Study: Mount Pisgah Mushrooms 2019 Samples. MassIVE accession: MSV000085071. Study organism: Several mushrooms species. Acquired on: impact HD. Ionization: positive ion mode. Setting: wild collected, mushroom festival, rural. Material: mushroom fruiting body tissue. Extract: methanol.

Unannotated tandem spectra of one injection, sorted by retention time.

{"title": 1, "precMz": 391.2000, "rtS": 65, "productMz": [116.0463, 129.0796, 164.0876, 194.0989, 212.1115, 229.1380, 230.1236, 231.1263, 242.0869, 248.1359, 307.1538, 308.1562, 309.1691, 337.1659, 355.1771, 356.1783, 373.1883], "y": [13, 7, 12, 7, 17, 5, 100, 13, 6, 7, 35, 7, 5, 5, 34, 6, 7]}

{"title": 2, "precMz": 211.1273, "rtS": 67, "productMz": [136.0772, 151.1020, 152.1063, 165.1182, 193.1156, 211.1281], "y": [29, 100, 8, 5, 13, 6]}

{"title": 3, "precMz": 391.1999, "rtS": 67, "productMz": [116.0462, 128.0842, 129.0795, 164.0870, 194.0994, 212.1125, 216.1075, 229.1401, 230.1233, 231.1257, 242.0874, 248.1357, 307.1538, 308.1570, 337.1669, 355.1773, 373.1902], "y": [8, 6, 9, 11, 5, 15, 5, 5, 100, 12, 5, 5, 35, 5, 6, 29, 6]}

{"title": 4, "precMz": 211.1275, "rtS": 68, "productMz": [123.0682, 136.0770, 151.1018, 152.1058, 165.0822, 193.1160, 211.1260], "y": [5, 27, 100, 8, 5, 12, 9]}

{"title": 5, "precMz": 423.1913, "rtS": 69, "productMz": [86.0691, 97.0025, 130.0273, 132.0774, 142.0281, 162.0339, 176.0505, 194.0625, 198.0945, 200.1116, 208.0433, 238.0559, 244.1033, 245.1058, 256.0657, 339.1455, 351.1503, 387.1683], "y": [16, 25, 19, 16, 34, 17, 25, 23, 71, 26, 100, 37, 96, 16, 23, 74, 16, 37]}

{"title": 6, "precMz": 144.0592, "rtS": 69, "productMz": [89.0118, 91.0277, 103.0281, 115.0303, 116.0347, 117.0355, 118.0404, 127.0312, 128.0303, 129.0323, 142.0433, 144.0585], "y": [4, 22, 4, 65, 14, 39, 7, 14, 7, 5, 12, 100]}

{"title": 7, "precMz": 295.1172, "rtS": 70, "productMz": [84.0167, 103.0292, 120.0569, 121.0609, 131.0274, 166.0654, 186.0726, 232.0801], "y": [14, 8, 100, 7, 7, 11, 15, 8]}

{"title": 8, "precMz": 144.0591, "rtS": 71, "productMz": [77.0103, 89.0113, 90.0198, 91.0273, 103.0285, 115.0301, 116.0348, 117.0351, 118.0409, 127.0307, 128.0277, 129.0336, 142.0433, 144.0585], "y": [5, 4, 6, 29, 5, 71, 18, 43, 6, 16, 11, 6, 18, 100]}

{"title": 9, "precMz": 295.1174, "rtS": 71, "productMz": [84.0172, 103.0287, 120.0570, 121.0599, 130.0257, 131.0261, 144.0584, 166.0658, 186.0726, 232.0808], "y": [16, 10, 100, 9, 5, 7, 4, 12, 18, 7]}

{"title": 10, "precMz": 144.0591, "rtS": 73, "productMz": [77.0105, 89.0116, 90.0193, 91.0275, 103.0282, 115.0299, 116.0352, 117.0351, 118.0398, 127.0304, 128.0276, 129.0321, 142.0428, 144.0584], "y": [5, 6, 6, 30, 4, 79, 18, 45, 5, 13, 11, 5, 17, 100]}

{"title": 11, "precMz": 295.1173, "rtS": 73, "productMz": [84.0169, 103.0285, 120.0569, 121.0612, 130.0266, 131.0268, 144.0590, 149.0392, 166.0665, 186.0725, 232.0818], "y": [15, 9, 100, 10, 5, 7, 6, 5, 13, 16, 10]}

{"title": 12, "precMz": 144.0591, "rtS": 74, "productMz": [77.0102, 89.0116, 90.0190, 91.0272, 103.0293, 115.0300, 116.0345, 117.0347, 118.0405, 126.0230, 127.0311, 128.0281, 129.0328, 142.0431, 144.0588], "y": [4, 6, 6, 28, 4, 69, 16, 48, 7, 3, 13, 13, 5, 14, 100]}

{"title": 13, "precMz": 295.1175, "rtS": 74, "productMz": [84.0174, 103.0287, 120.0570, 121.0597, 131.0260, 144.0590, 166.0667, 186.0737, 232.0804], "y": [16, 7, 100, 8, 6, 5, 13, 18, 10]}

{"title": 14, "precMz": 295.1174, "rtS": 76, "productMz": [84.0166, 103.0283, 107.0246, 120.0568, 121.0608, 131.0270, 166.0665, 186.0724, 232.0826], "y": [14, 8, 4, 100, 8, 5, 10, 11, 9]}

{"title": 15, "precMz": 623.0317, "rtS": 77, "productMz": [289.9303, 331.9468, 351.9489, 393.9633, 413.9707, 415.9674, 455.9821, 457.9808, 475.9896, 477.9859, 540.0035, 541.0069, 558.0152, 623.0320], "y": [5, 7, 6, 14, 8, 9, 12, 5, 13, 24, 69, 7, 23, 100]}

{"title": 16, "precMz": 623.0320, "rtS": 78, "productMz": [289.9317, 331.9453, 351.9518, 393.9630, 413.9676, 415.9668, 455.9834, 457.9759, 475.9900, 477.9852, 478.9847, 540.0033, 541.0055, 558.0163, 623.0312], "y": [6, 6, 5, 14, 10, 9, 14, 5, 14, 28, 4, 80, 9, 22, 100]}

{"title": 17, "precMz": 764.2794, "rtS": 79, "productMz": [369.1267, 426.1474, 553.2005, 572.2137, 715.3037, 716.3113, 717.2673, 726.2919, 734.2733, 736.2809, 742.3134, 743.2966, 744.2997, 745.3052, 761.2700, 761.7759, 762.2656, 764.2788], "y": [1, 1, 1, 1, 1, 1, 1, 1, 1, 1, 1, 1, 6, 1, 2, 2, 1, 100]}

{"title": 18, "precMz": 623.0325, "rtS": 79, "productMz": [289.9322, 331.9430, 351.9519, 393.9631, 413.9707, 415.9650, 455.9841, 457.9766, 475.9879, 477.9860, 478.9823, 540.0031, 541.0066, 558.0161, 623.0316], "y": [4, 9, 6, 18, 11, 11, 12, 4, 15, 27, 5, 78, 12, 24, 100]}

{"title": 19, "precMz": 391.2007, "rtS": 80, "productMz": [116.0469, 128.0479, 128.0843, 150.0697, 164.0879, 212.1115, 213.1146, 216.1055, 229.1360, 230.1231, 231.1280, 242.0876, 307.1538, 308.1559, 309.1695, 337.1678, 355.1778, 373.1866], "y": [14, 5, 6, 9, 11, 20, 5, 6, 7, 100, 16, 7, 52, 4, 10, 7, 29, 8]}

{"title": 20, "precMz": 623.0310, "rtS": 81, "productMz": [289.9314, 331.9455, 351.9493, 373.9563, 393.9624, 413.9695, 415.9658, 455.9824, 475.9880, 477.9839, 478.9894, 540.0041, 541.0065, 558.0140, 623.0316], "y": [4, 5, 6, 4, 15, 11, 11, 11, 17, 27, 4, 76, 8, 27, 100]}

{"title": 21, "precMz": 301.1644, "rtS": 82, "productMz": [74.9977, 121.0515, 122.0733, 128.0478, 129.0315, 129.0527, 136.0905, 137.0235, 145.0091, 151.0614, 163.0667, 164.0874, 182.0987, 183.0998, 200.1110, 201.1125, 242.1239, 281.1365], "y": [7, 5, 22, 7, 5, 5, 27, 14, 7, 5, 6, 29, 45, 7, 100, 15, 9, 6]}

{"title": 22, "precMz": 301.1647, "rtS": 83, "productMz": [102.0292, 122.0728, 126.0308, 128.0473, 129.0555, 136.0901, 164.0865, 165.0919, 167.0635, 169.0747, 182.0981, 183.1028, 200.1114, 201.1150], "y": [8, 23, 4, 12, 9, 24, 24, 5, 4, 5, 54, 7, 100, 8]}

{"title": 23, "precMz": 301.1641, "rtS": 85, "productMz": [95.0363, 102.0294, 122.0727, 123.0756, 128.0479, 129.0567, 136.0898, 137.0229, 137.0470, 140.0481, 140.0840, 164.0872, 165.0894, 182.0993, 183.1017, 200.1106, 201.1135, 299.1475], "y": [4, 8, 26, 5, 10, 9, 22, 5, 5, 6, 6, 25, 6, 60, 8, 100, 13, 5]}

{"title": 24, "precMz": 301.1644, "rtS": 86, "productMz": [102.0281, 122.0730, 128.0484, 130.0443, 136.0899, 140.0480, 162.0714, 163.0672, 164.0873, 182.0979, 183.1025, 200.1110, 201.1156, 221.1115, 281.1387, 301.1613], "y": [10, 24, 10, 4, 17, 5, 4, 6, 22, 54, 5, 100, 12, 5, 5, 5]}

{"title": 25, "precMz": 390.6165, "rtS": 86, "productMz": [116.0459, 164.0875, 210.0979, 212.1109, 229.1406, 230.1239, 231.1258, 242.0868, 248.1351, 307.1537, 308.1609, 309.1690, 318.0762, 324.0788, 337.1662, 355.1772, 356.1822, 373.1880], "y": [11, 18, 7, 13, 17, 100, 12, 7, 12, 71, 15, 8, 12, 10, 8, 69, 8, 18]}

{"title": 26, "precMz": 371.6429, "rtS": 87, "productMz": [114.0303, 127.0633, 128.0513, 130.0285, 141.0802, 145.0771, 184.0790, 201.0819, 244.1054, 285.0992, 299.1200, 313.1271, 323.0842, 327.1460, 329.1243, 341.1301, 369.1254, 370.1294], "y": [22, 35, 27, 20, 26, 27, 23, 18, 27, 20, 21, 51, 21, 20, 100, 48, 90, 60]}

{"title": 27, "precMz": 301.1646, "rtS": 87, "productMz": [102.0294, 122.0727, 126.0329, 128.0480, 129.0535, 136.0894, 140.0853, 154.1019, 164.0872, 182.0988, 183.1048, 200.1109, 201.1136, 221.1095, 223.0938, 281.1370], "y": [14, 27, 7, 9, 8, 19, 5, 5, 28, 42, 4, 100, 10, 4, 5, 5]}

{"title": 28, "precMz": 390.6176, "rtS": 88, "productMz": [116.0467, 164.0871, 212.1109, 229.1403, 230.1232, 231.1258, 242.0870, 248.1347, 307.1548, 308.1557, 309.1671, 324.0793, 338.0963, 355.1776, 356.1820, 373.1888, 376.1113, 385.1168], "y": [13, 15, 19, 18, 100, 8, 9, 15, 69, 15, 8, 12, 12, 71, 12, 26, 9, 9]}

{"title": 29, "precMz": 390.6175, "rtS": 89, "productMz": [116.0462, 164.0879, 212.1122, 229.1407, 230.1237, 231.1268, 248.1354, 307.1548, 308.1571, 309.1702, 318.0739, 324.0745, 337.1657, 338.0938, 355.1769, 356.1807, 373.1893, 376.1104], "y": [11, 11, 14, 7, 100, 20, 11, 68, 11, 7, 8, 7, 7, 8, 67, 13, 15, 10]}

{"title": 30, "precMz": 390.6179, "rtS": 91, "productMz": [116.0463, 164.0872, 194.0989, 212.1135, 229.1388, 230.1235, 231.1257, 242.0843, 248.1353, 307.1553, 308.1583, 324.0780, 337.1671, 338.0934, 355.1780, 356.1789, 373.1903, 376.1104], "y": [13, 10, 6, 14, 9, 100, 9, 6, 10, 49, 15, 6, 7, 7, 56, 12, 16, 6]}
